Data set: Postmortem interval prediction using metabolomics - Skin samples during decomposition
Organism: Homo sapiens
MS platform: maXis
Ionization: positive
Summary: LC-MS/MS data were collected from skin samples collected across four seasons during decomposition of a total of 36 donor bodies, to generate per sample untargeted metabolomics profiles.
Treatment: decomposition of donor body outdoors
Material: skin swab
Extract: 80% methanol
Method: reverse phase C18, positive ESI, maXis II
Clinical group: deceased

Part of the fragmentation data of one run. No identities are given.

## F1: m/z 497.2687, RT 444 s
125.0920 (rel. int. 8.55)
213.1041 (rel. int. 12.95)
213.1467 (rel. int. 9.18)
223.1463 (rel. int. 10.44)
227.1352 (rel. int. 9.94)
249.2143 (rel. int. 12.07)
261.1129 (rel. int. 10.57)
269.1414 (rel. int. 8.43)
277.2200 (rel. int. 9.56)
278.2184 (rel. int. 17.10)
295.2340 (rel. int. 21.01)
329.0668 (rel. int. 8.68)
392.2566 (rel. int. 8.81)
441.2032 (rel. int. 35.72)
442.2208 (rel. int. 17.99)
457.3454 (rel. int. 9.69)
471.4196 (rel. int. 8.68)
479.3155 (rel. int. 9.31)
495.2568 (rel. int. 33.72)
495.3107 (rel. int. 12.07)
495.3429 (rel. int. 19.75)
497.2694 (rel. int. 100.00)

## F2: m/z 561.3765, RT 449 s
107.0552 (rel. int. 7.36)
109.1048 (rel. int. 7.10)
115.0781 (rel. int. 22.35)
165.0845 (rel. int. 11.30)
175.1322 (rel. int. 9.67)
207.0995 (rel. int. 7.70)
207.1379 (rel. int. 38.18)
208.1446 (rel. int. 11.82)
249.1362 (rel. int. 40.75)
250.1466 (rel. int. 10.78)
251.0601 (rel. int. 6.85)
251.1340 (rel. int. 7.45)
266.1563 (rel. int. 7.10)
267.1017 (rel. int. 6.93)
267.1575 (rel. int. 43.92)
268.1568 (rel. int. 13.61)
281.2463 (rel. int. 7.36)
298.1446 (rel. int. 6.59)
307.2586 (rel. int. 6.59)
335.2214 (rel. int. 17.38)
559.4092 (rel. int. 10.78)
561.3754 (rel. int. 100.00)

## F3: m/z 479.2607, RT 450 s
151.0536 (rel. int. 3.58)
166.1238 (rel. int. 3.70)
168.1291 (rel. int. 4.20)
179.0943 (rel. int. 3.89)
191.0962 (rel. int. 3.83)
213.1033 (rel. int. 4.38)
257.1146 (rel. int. 4.57)
278.2099 (rel. int. 3.58)
279.2440 (rel. int. 7.10)
285.0096 (rel. int. 3.70)
293.2040 (rel. int. 5.18)
297.2577 (rel. int. 3.83)
309.1671 (rel. int. 4.69)
367.1118 (rel. int. 4.07)
367.1479 (rel. int. 7.22)
375.2424 (rel. int. 3.83)
423.1346 (rel. int. 3.58)
423.1758 (rel. int. 16.78)
424.2058 (rel. int. 4.38)
477.2947 (rel. int. 7.84)
477.3348 (rel. int. 4.94)
479.2629 (rel. int. 100.00)

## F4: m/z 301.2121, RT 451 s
89.0217 (rel. int. 87.60)
170.1039 (rel. int. 100.00)
172.0926 (rel. int. 54.65)
225.2166 (rel. int. 71.14)
233.0494 (rel. int. 35.05)
270.8272 (rel. int. 46.38)
275.2566 (rel. int. 56.71)
281.1085 (rel. int. 51.55)
281.2290 (rel. int. 57.75)
282.2697 (rel. int. 84.51)
283.1963 (rel. int. 31.96)
299.1725 (rel. int. 84.51)
299.1969 (rel. int. 32.99)

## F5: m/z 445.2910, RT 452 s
167.0665 (rel. int. 3.61)
301.1542 (rel. int. 6.15)
301.2129 (rel. int. 100.00)
302.2185 (rel. int. 20.63)
303.2182 (rel. int. 3.37)
333.1064 (rel. int. 1.12)
389.1485 (rel. int. 1.02)
427.3539 (rel. int. 4.93)
443.3389 (rel. int. 5.97)
445.2880 (rel. int. 13.61)

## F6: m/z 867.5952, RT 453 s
161.0710 (rel. int. 5.24)
179.0561 (rel. int. 4.41)
195.0992 (rel. int. 4.55)
212.0778 (rel. int. 4.35)
268.1944 (rel. int. 4.55)
279.2352 (rel. int. 4.83)
301.2125 (rel. int. 100.00)
301.3410 (rel. int. 4.69)
302.2148 (rel. int. 21.17)
303.2385 (rel. int. 4.48)
319.2058 (rel. int. 4.62)
339.1040 (rel. int. 4.28)
401.2602 (rel. int. 5.04)
445.1370 (rel. int. 4.62)
445.2294 (rel. int. 25.85)
445.2923 (rel. int. 56.69)
446.2341 (rel. int. 7.24)
446.3155 (rel. int. 13.24)
447.3149 (rel. int. 7.73)
486.3432 (rel. int. 6.21)
521.3184 (rel. int. 4.14)
589.2766 (rel. int. 5.04)

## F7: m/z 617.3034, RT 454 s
167.0768 (rel. int. 2.59)
179.0638 (rel. int. 5.64)
195.0619 (rel. int. 3.66)
259.0309 (rel. int. 9.27)
269.1014 (rel. int. 2.96)
269.1378 (rel. int. 9.25)
315.0995 (rel. int. 16.54)
316.1006 (rel. int. 4.27)
331.0903 (rel. int. 4.88)
333.1050 (rel. int. 3.82)
351.1411 (rel. int. 2.51)
389.1656 (rel. int. 6.95)
390.1773 (rel. int. 2.92)
459.1689 (rel. int. 2.98)
487.1717 (rel. int. 3.90)
515.2320 (rel. int. 2.59)
543.2039 (rel. int. 3.27)
543.2341 (rel. int. 3.53)
544.2341 (rel. int. 4.00)
561.1882 (rel. int. 3.08)
561.2468 (rel. int. 4.74)
617.3011 (rel. int. 100.00)

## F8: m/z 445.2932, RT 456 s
92.0491 (rel. int. 5.24)
97.1007 (rel. int. 7.37)
129.0848 (rel. int. 6.15)
129.0971 (rel. int. 7.37)
133.1111 (rel. int. 5.18)
147.0744 (rel. int. 5.50)
157.0161 (rel. int. 4.98)
167.0795 (rel. int. 6.73)
191.1673 (rel. int. 4.85)
193.1168 (rel. int. 4.79)
235.1750 (rel. int. 4.85)
301.2139 (rel. int. 100.00)
302.2158 (rel. int. 16.82)
314.2542 (rel. int. 4.92)
321.2880 (rel. int. 6.79)
379.2507 (rel. int. 4.72)
402.3047 (rel. int. 4.98)
425.3405 (rel. int. 9.51)
427.3400 (rel. int. 7.76)
429.3826 (rel. int. 10.54)
443.3245 (rel. int. 26.71)
445.2895 (rel. int. 33.50)

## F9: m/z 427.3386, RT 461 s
85.0918 (rel. int. 4.15)
145.1071 (rel. int. 4.64)
159.1137 (rel. int. 4.29)
161.1321 (rel. int. 6.18)
171.1593 (rel. int. 4.22)
179.1525 (rel. int. 5.48)
191.1164 (rel. int. 4.50)
192.1808 (rel. int. 4.43)
209.1444 (rel. int. 4.15)
220.1357 (rel. int. 4.01)
242.2013 (rel. int. 5.55)
251.2437 (rel. int. 3.94)
265.2642 (rel. int. 5.13)
281.1690 (rel. int. 3.94)
283.2795 (rel. int. 4.64)
298.2771 (rel. int. 4.57)
409.3516 (rel. int. 4.22)
410.3659 (rel. int. 6.32)
411.3192 (rel. int. 7.59)
411.3578 (rel. int. 4.29)
425.3346 (rel. int. 16.24)
427.3376 (rel. int. 100.00)

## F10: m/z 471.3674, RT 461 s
97.0572 (rel. int. 14.58)
123.1217 (rel. int. 11.84)
161.1360 (rel. int. 18.58)
166.0910 (rel. int. 11.84)
167.0755 (rel. int. 11.47)
169.1291 (rel. int. 15.66)
187.1044 (rel. int. 12.93)
190.1246 (rel. int. 10.93)
195.0459 (rel. int. 11.47)
237.2118 (rel. int. 11.47)
247.1311 (rel. int. 13.66)
247.1694 (rel. int. 12.02)
279.2257 (rel. int. 16.21)
294.2022 (rel. int. 10.93)
301.2177 (rel. int. 32.96)
397.2634 (rel. int. 11.66)
425.3145 (rel. int. 14.03)
451.3892 (rel. int. 29.88)
453.3459 (rel. int. 11.11)
469.3365 (rel. int. 12.02)
469.3585 (rel. int. 13.84)
471.3676 (rel. int. 100.00)

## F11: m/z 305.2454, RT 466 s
89.0243 (rel. int. 54.55)
145.0892 (rel. int. 54.55)
303.2340 (rel. int. 100.00)
303.3088 (rel. int. 50.00)

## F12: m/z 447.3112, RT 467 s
167.0667 (rel. int. 8.14)
173.1326 (rel. int. 16.96)
191.1043 (rel. int. 8.52)
191.1775 (rel. int. 6.06)
207.2039 (rel. int. 6.92)
215.1444 (rel. int. 9.85)
223.1970 (rel. int. 5.78)
259.1652 (rel. int. 6.82)
265.1912 (rel. int. 6.06)
303.2283 (rel. int. 100.00)
304.2394 (rel. int. 13.35)
318.2817 (rel. int. 7.48)
343.1472 (rel. int. 11.27)
381.3526 (rel. int. 6.44)
405.2294 (rel. int. 7.57)
409.3402 (rel. int. 8.05)
427.3596 (rel. int. 14.21)
428.3467 (rel. int. 6.82)
431.3251 (rel. int. 7.39)
445.2354 (rel. int. 49.54)
445.3673 (rel. int. 21.40)
447.3131 (rel. int. 45.36)
